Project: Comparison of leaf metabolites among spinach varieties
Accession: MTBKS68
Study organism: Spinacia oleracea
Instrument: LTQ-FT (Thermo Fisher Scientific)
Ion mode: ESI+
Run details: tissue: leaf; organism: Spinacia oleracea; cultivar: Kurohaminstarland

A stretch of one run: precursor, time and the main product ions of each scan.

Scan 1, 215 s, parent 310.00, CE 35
# major
282.00; 246.05; 267.93; 244.05; 204.09
# minor
202.12; 245.10; 247.01; 177.01; 208.26

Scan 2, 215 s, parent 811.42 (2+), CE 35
# major
736.91; 680.22; 666.16; 681.03; 1165.51; 788.33; 722.85
# minor
728.16; 1222.57; 794.10

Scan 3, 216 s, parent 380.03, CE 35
# major
311.90

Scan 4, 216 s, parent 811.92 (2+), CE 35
# major
737.29; 680.65; 788.95; 736.60; 737.95; 681.38; 1166.54; 666.17; 794.17; 679.70

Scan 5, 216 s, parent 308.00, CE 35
# major
280.03; 244.08; 266.00; 202.03; 245.13
# minor
175.07; 209.15; 208.13; 238.07; 180.08

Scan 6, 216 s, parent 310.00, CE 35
# major
281.95; 246.12; 267.95; 244.04; 203.94
# minor
201.99; 245.18; 247.17; 209.09; 208.10

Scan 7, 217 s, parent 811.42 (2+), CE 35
# major
736.98; 680.18; 736.24; 788.24; 1165.51; 722.71; 680.93; 666.50
# minor
793.54; 1222.51

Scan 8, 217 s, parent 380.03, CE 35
# major
311.92

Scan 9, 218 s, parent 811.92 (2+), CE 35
# major
737.46; 680.96; 736.70; 680.17; 789.01; 666.54; 723.56; 794.13; 1166.52; 1165.50

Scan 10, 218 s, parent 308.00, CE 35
# major
279.98; 244.07; 266.01; 202.03; 245.15; 209.19; 208.06
# minor
175.00; 180.09; 216.09

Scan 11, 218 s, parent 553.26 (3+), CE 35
# major
690.55; 541.87; 575.21; 631.70; 733.03; 747.03; 622.38; 632.34; 676.35; 457.04

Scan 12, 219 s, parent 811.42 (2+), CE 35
# major
736.73; 680.46; 737.43; 788.27; 1165.59; 666.21; 679.77; 722.79; 1164.62
# minor
1222.54
